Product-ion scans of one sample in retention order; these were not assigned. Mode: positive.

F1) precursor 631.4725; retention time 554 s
158.966 178
226.949 214
325.212 434
326.222 117
345.199 98
349.237 85
628.447 105
629.455 508
629.514 222
631.471 999

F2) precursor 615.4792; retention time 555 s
177.011 128
215.133 73
216.926 113
226.951 111
545.292 85
545.345 108
612.423 77
613.359 72
613.464 798
615.473 999

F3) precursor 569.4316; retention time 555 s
158.966 418
184.894 113
200.948 120
226.953 754
311.289 143
529.367 106
566.571 496
567.412 999
567.566 562
569.430 890

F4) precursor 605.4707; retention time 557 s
200.952 999
319.221 229
323.209 148
325.214 139
543.435 214
545.466 156
602.472 165
603.391 181
603.455 623
605.470 977

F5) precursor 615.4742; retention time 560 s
158.967 63
216.923 128
218.910 60
226.950 99
557.487 53
559.464 56
596.420 59
612.439 54
613.456 773
615.475 999

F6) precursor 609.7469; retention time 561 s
200.952 999
209.117 68
270.977 127
319.218 64
321.234 91
336.929 145
606.444 104
607.389 84
607.429 155
607.471 263

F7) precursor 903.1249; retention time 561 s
117.094 64
158.966 98
216.923 63
226.950 999
294.944 81
362.921 87
430.913 173
477.377 105
560.507 62
903.130 292

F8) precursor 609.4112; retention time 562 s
200.952 999
226.952 142
239.090 95
321.229 306
325.211 160
336.932 215
569.387 120
606.470 277
606.569 148
607.468 549

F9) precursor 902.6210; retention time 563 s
158.965 106
216.925 36
226.952 999
294.936 84
362.927 143
365.132 59
366.108 41
560.500 78
561.505 37
902.625 113

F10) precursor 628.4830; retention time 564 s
226.952 46
325.210 28
345.207 25
359.216 51
560.331 25
560.499 999
561.502 374
562.507 67
625.424 40
626.454 42

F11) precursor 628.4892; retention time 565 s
218.922 76
226.957 86
324.188 47
359.224 88
560.451 275
560.498 999
561.379 47
561.496 361
562.484 74
626.409 46

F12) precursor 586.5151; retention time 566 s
158.959 53
159.960 38
200.950 57
221.116 37
244.984 52
529.404 49
529.457 65
583.433 51
584.428 40
586.513 999

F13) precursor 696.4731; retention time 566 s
158.969 152
200.952 116
216.924 226
226.951 378
560.363 65
560.499 999
561.502 383
562.493 77
693.566 64
694.547 89

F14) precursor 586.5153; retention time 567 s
158.967 85
176.071 44
200.954 33
216.924 32
226.954 62
568.449 32
584.353 43
584.439 72
584.585 77
586.513 999

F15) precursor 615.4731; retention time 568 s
158.969 91
205.123 77
216.924 171
218.915 76
226.954 111
612.470 156
613.331 76
613.459 999
613.524 107
615.471 971

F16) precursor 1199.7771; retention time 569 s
226.957 21
675.352 30
1197.555 13
1197.771 84
1197.970 14
1199.775 999

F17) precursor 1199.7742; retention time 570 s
158.968 14
314.988 14
362.912 14
498.900 16
723.832 14
1197.758 42
1199.777 999

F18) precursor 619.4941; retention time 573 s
540.006 739
557.452 307
557.999 342
559.464 342
559.495 252
560.466 276
560.498 284
616.481 465
617.473 956
619.495 999

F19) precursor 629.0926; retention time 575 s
226.954 406
327.228 360
343.223 350
560.496 386
562.513 711
563.517 400
626.460 371
627.444 684
627.479 724
629.096 999

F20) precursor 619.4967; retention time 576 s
216.928 243
415.970 169
477.993 204
540.011 398
557.456 239
616.431 203
616.469 463
617.441 460
617.487 999
619.502 502

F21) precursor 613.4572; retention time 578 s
135.005 259
158.964 131
200.960 129
216.927 189
226.953 106
270.971 183
325.185 94
611.443 475
611.538 87
613.459 999

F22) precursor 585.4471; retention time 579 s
158.965 108
226.943 119
307.187 68
327.231 108
343.212 64
555.448 54
582.551 56
583.382 80
583.436 121
585.448 999

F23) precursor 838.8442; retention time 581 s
146.982 60
158.970 76
226.951 999
227.960 122
294.936 132
335.265 55
362.915 227
430.903 235
488.867 66
498.880 89

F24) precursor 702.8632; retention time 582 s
158.938 62
158.964 177
184.072 304
200.955 95
218.922 49
226.951 999
362.926 87
419.275 53
430.911 68
643.496 42

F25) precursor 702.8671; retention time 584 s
158.966 345
184.076 461
200.953 138
216.915 43
218.923 60
226.954 999
227.953 89
362.929 83
645.516 41
699.530 50

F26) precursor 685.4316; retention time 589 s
685.433 999

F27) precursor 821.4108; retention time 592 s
154.149 28
158.964 27
216.923 26
226.951 66
685.226 37
685.266 38
685.435 999
686.436 427
687.443 114
688.439 35

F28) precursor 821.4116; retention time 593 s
158.970 96
200.954 69
216.922 78
218.914 78
226.951 90
352.895 67
685.432 999
686.345 67
686.439 386
687.451 200

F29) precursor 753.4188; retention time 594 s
134.997 60
158.964 81
216.924 111
226.955 180
685.430 999
686.294 53
686.439 726
709.388 77
711.378 71
749.552 86

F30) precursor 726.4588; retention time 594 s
685.431 999
686.436 461
687.437 101

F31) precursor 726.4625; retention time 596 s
588.527 44
589.535 25
685.432 999
686.435 467
687.442 112

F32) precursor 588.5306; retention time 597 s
133.104 29
216.921 70
226.964 30
228.202 26
585.433 28
585.515 26
585.612 38
586.324 39
586.475 83
588.529 999

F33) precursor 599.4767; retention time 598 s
135.005 39
158.942 35
158.965 77
190.929 37
200.951 145
216.919 33
226.953 163
597.362 56
597.461 448
599.478 999

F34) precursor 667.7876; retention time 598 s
158.966 211
200.951 174
226.950 999
270.983 124
294.936 137
311.294 543
312.302 119
664.440 88
665.452 95
667.797 289

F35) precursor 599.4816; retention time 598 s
135.002 47
158.969 193
200.954 276
226.948 225
312.324 52
324.892 49
596.597 53
597.316 44
597.467 684
599.475 999

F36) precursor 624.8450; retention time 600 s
158.966 234
200.954 147
216.920 270
226.954 459
311.292 87
340.357 165
540.010 209
558.021 83
622.031 999
623.042 159

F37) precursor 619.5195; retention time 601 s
477.980 307
539.999 698
558.008 272
558.474 231
559.476 267
616.480 312
617.416 398
617.464 606
617.507 999
619.518 946

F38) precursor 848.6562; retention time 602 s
146.981 270
158.960 137
200.952 144
216.926 106
226.953 505
782.562 190
783.569 139
784.578 75
845.627 77
848.656 999

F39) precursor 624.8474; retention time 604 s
158.965 199
216.922 357
218.922 82
226.951 401
281.150 86
340.350 110
539.982 103
540.015 144
622.033 999
623.033 231

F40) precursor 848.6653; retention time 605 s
146.987 279
158.968 107
200.955 178
216.926 158
226.950 346
578.520 106
723.495 114
782.576 274
783.576 117
848.663 999

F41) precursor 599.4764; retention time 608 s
135.005 25
158.968 66
200.949 61
226.951 78
233.077 43
270.964 17
326.903 17
597.314 22
597.464 317
599.476 999

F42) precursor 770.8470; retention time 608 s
158.966 244
200.942 39
226.951 999
294.923 64
294.943 79
362.923 176
430.907 115
632.533 37
767.596 101
768.620 40

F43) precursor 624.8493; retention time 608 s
158.967 260
216.923 445
218.921 90
226.950 374
311.306 82
340.358 111
455.983 107
540.007 113
622.034 999
623.027 200

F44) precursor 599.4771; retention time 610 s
135.008 24
158.965 83
200.954 58
226.950 88
233.075 19
324.885 17
597.313 26
597.460 322
597.583 21
599.480 999

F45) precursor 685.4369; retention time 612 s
134.999 22
216.921 74
218.921 61
226.952 79
615.430 22
682.569 25
683.470 29
683.536 23
683.598 24
685.433 999

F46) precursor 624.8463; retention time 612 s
158.963 155
200.956 114
216.927 406
218.921 152
226.947 712
477.992 85
540.001 195
621.886 90
622.025 999
623.008 238

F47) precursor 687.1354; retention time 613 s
158.968 39
200.959 30
216.924 42
226.951 51
684.598 89
685.218 30
685.318 88
685.438 999
685.542 98
685.595 100

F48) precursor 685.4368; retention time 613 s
135.005 33
158.964 40
181.080 45
216.923 126
218.919 51
226.946 77
615.412 45
683.480 43
683.514 47
685.436 999

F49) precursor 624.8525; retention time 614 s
158.952 122
158.966 136
216.923 313
218.920 127
226.951 257
311.290 105
340.358 99
540.011 156
622.035 999
623.041 165

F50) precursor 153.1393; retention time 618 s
98.083 44
125.107 102
153.141 999

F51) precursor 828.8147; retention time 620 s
158.966 102
200.950 131
216.922 407
226.885 73
226.912 77
226.952 999
294.926 109
352.904 133
362.929 133
420.881 100

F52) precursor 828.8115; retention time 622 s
200.951 202
216.921 504
218.917 134
226.915 117
226.950 999
284.903 120
294.927 172
352.895 324
362.929 161
422.880 124

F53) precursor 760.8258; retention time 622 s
158.968 101
184.074 999
185.072 115
216.924 366
218.921 101
226.952 507
352.903 185
362.914 71
404.911 86
420.879 86

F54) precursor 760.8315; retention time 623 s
158.962 118
184.042 79
184.074 999
200.954 106
216.925 246
218.922 71
226.955 465
352.900 91
362.927 52
420.885 57

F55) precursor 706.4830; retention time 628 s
158.966 156
184.076 198
200.947 92
216.913 119
226.950 999
294.941 102
336.932 111
362.914 223
704.505 146
704.562 124

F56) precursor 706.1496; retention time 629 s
158.962 164
184.072 162
200.956 103
226.951 999
294.938 86
362.902 118
362.924 119
430.914 81
703.549 128
706.143 140

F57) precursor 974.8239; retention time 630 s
158.961 102
226.951 999
294.930 110
362.922 445
430.910 302
498.901 139
566.865 76
566.893 58
634.874 66
836.661 124

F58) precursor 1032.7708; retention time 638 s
158.965 263
226.954 999
352.895 124
362.925 243
420.888 344
430.845 91
430.904 96
472.893 131
488.871 114
624.861 99

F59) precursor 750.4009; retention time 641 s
135.003 49
158.962 60
216.920 58
226.957 100
270.980 43
616.559 55
709.379 999
710.384 501
711.380 458
712.375 162

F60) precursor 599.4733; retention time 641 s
135.002 108
158.962 215
200.947 134
226.952 379
596.477 40
596.601 45
597.317 40
597.452 221
597.560 55
599.479 999

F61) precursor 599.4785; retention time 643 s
135.000 56
158.970 171
200.949 216
226.956 317
270.970 48
283.260 50
312.324 50
597.461 402
597.606 57
599.476 999

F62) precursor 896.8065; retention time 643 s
158.967 281
216.925 201
226.953 999
352.834 73
352.885 194
362.923 184
404.914 73
420.881 171
430.906 131
556.856 84

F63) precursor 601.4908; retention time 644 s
135.003 103
158.964 197
200.955 246
226.956 429
260.965 55
598.470 100
598.494 117
598.593 79
599.479 999
601.492 974

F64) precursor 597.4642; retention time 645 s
158.968 999
200.954 479
226.919 186
226.949 864
256.921 162
264.266 213
340.353 169
595.385 155
595.439 310
595.501 224

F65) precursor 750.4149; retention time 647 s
135.001 128
158.967 252
226.954 488
270.982 143
709.380 999
710.388 438
711.388 662
712.395 148
747.544 86
748.560 86

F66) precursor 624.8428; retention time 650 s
158.968 215
216.922 362
226.954 449
393.985 113
475.981 90
539.947 107
540.015 202
558.022 117
622.027 999
623.032 146

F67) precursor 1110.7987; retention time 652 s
158.963 156
200.956 107
226.949 999
294.946 133
362.925 472
430.892 408
430.909 392
498.902 467
566.883 238
702.873 205

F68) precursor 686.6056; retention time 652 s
135.007 91
158.970 64
200.959 69
216.925 62
226.953 186
617.506 54
619.498 65
620.517 51
629.542 66
686.603 999

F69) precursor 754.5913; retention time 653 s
226.953 242
686.496 109
686.605 999
687.487 75
687.605 444
688.516 80
688.615 306
710.352 74
711.391 156
751.555 72

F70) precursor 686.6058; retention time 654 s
226.951 72
276.948 76
281.001 59
336.914 47
619.514 132
620.503 57
620.545 69
629.568 43
684.595 44
686.606 999

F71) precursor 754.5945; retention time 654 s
226.952 171
619.514 169
686.470 138
686.605 999
687.570 300
687.607 326
688.619 414
689.613 156
751.590 159
754.598 140

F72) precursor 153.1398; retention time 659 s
96.083 63
98.087 125
99.099 53
111.086 64
112.097 47
138.114 48
153.141 999

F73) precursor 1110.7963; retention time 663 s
158.959 166
226.954 999
294.939 172
362.927 664
430.862 194
430.918 677
498.884 271
566.884 318
634.881 194
702.860 133

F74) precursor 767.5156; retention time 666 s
158.965 47
226.906 62
226.952 999
294.942 137
362.880 48
362.924 224
430.913 150
498.899 54
765.569 35
767.514 38

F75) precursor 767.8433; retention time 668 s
158.930 37
158.965 113
226.953 999
270.986 31
294.934 99
362.858 26
362.922 307
430.915 274
498.897 71
765.550 46

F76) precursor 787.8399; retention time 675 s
134.997 78
158.960 153
176.067 76
184.071 631
226.953 999
227.956 123
243.936 116
312.036 143
362.918 172
380.946 76

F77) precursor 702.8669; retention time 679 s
158.966 248
184.076 67
226.953 999
227.953 38
294.938 72
362.927 104

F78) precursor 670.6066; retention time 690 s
135.007 27
158.966 34
226.951 123
244.955 18
262.953 18
294.941 22
362.917 29
667.409 25
668.606 25
670.607 999

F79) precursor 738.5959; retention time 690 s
158.966 78
226.952 479
362.931 125
430.908 85
670.605 999
671.612 410
672.621 158
674.601 134
735.607 89
738.587 74

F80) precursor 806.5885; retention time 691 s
146.983 149
158.965 243
226.953 603
294.941 117
362.918 97
670.606 999
671.608 490
672.606 104
674.600 107
803.575 86

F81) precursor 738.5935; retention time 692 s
158.963 187
226.955 365
329.226 74
670.605 999
671.515 114
671.610 595
672.606 149
674.620 108
735.581 134
736.620 195

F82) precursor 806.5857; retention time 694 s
146.982 144
158.965 154
226.949 743
227.960 69
362.925 113
430.885 72
670.611 999
671.613 344
672.602 112
674.617 92

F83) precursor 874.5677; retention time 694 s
158.967 486
200.955 67
226.910 124
226.951 999
227.957 126
294.945 102
362.930 212
534.960 76
671.593 91
808.587 82

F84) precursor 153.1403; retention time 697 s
97.093 35
112.093 43
125.110 115
137.109 49
153.140 999

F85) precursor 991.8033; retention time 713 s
158.962 109
200.945 95
226.951 999
243.943 100
311.929 105
362.912 245
430.859 93
430.906 166
447.888 88
583.894 101

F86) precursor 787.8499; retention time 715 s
158.966 212
184.072 291
226.891 89
226.951 999
243.930 250
244.951 104
312.045 212
362.919 177
379.911 125
430.912 125

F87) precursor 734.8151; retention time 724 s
158.951 100
158.969 275
184.075 81
226.952 999
227.958 64
256.947 74
294.938 122
362.928 163
430.925 81
731.598 134

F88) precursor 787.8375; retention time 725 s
146.985 222
158.964 349
184.074 999
185.076 182
200.953 108
226.951 908
243.942 338
362.918 127
430.914 105
785.641 112

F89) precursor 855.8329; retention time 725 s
158.961 228
216.923 109
226.951 999
243.943 414
294.923 110
311.928 93
362.920 171
430.915 143
447.896 100
498.896 85

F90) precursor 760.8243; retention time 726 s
158.968 115
184.075 999
185.077 78
200.951 90
216.923 143
226.951 382
294.930 47
336.927 44
352.895 58
354.885 46

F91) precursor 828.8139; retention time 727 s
158.964 238
200.950 195
216.920 500
218.914 101
226.950 999
352.892 169
354.892 81
362.923 123
420.887 143
689.605 79

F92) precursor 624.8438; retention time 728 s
158.966 234
200.952 273
216.922 243
226.955 264
294.932 71
415.979 70
540.005 218
541.001 74
622.025 999
623.034 311

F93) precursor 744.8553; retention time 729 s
135.006 51
158.969 93
184.070 136
200.953 999
216.926 75
226.953 287
270.963 88
336.925 135
362.925 58
603.539 85

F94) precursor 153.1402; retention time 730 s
96.076 41
96.088 60
111.097 141
125.070 40
125.107 118
153.141 999

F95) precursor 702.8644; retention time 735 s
158.966 198
184.074 334
185.078 24
226.952 999
227.952 26
294.943 50
362.926 95
430.907 49

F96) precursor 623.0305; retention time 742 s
331.953 212
351.959 182
393.967 503
413.979 205
455.988 316
475.988 192
477.982 442
540.006 999
558.025 299
623.032 970

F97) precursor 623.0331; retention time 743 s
331.954 142
393.972 241
413.977 194
455.990 230
475.995 258
477.990 432
540.008 999
541.013 147
558.020 397
623.029 863

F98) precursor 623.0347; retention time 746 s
393.967 170
413.974 166
415.971 118
455.987 214
475.989 210
477.986 417
540.007 901
541.002 115
558.020 373
623.030 999

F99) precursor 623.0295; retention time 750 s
331.954 153
393.972 287
413.979 189
415.965 160
455.985 223
475.990 212
477.988 417
540.005 890
558.012 285
623.032 999

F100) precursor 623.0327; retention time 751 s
393.968 230
413.975 138
415.973 159
455.989 244
475.988 200
477.993 360
540.006 999
541.001 119
558.018 244
623.030 876

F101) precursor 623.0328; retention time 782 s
331.954 149
393.970 260
415.971 155
455.985 188
475.994 258
477.989 449
540.006 999
541.009 163
558.020 352
623.033 979

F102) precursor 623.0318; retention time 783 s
331.954 129
393.970 220
413.975 159
415.973 161
455.986 223
475.995 260
477.990 420
540.006 999
558.016 378
623.031 890

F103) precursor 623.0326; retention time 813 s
331.954 133
393.969 245
413.975 142
415.970 149
455.988 210
475.994 229
477.989 354
540.006 999
558.015 337
623.033 881

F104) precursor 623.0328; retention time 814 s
331.955 139
393.970 228
413.976 120
415.971 126
455.988 200
475.994 228
477.990 380
540.006 999
558.018 342
623.032 783

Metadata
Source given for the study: animalia
Mass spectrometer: maXis
Preparation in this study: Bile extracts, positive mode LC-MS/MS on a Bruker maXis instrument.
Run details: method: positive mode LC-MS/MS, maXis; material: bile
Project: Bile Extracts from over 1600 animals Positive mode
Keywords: Bile Acids, Animals, Bile Salts
MassIVE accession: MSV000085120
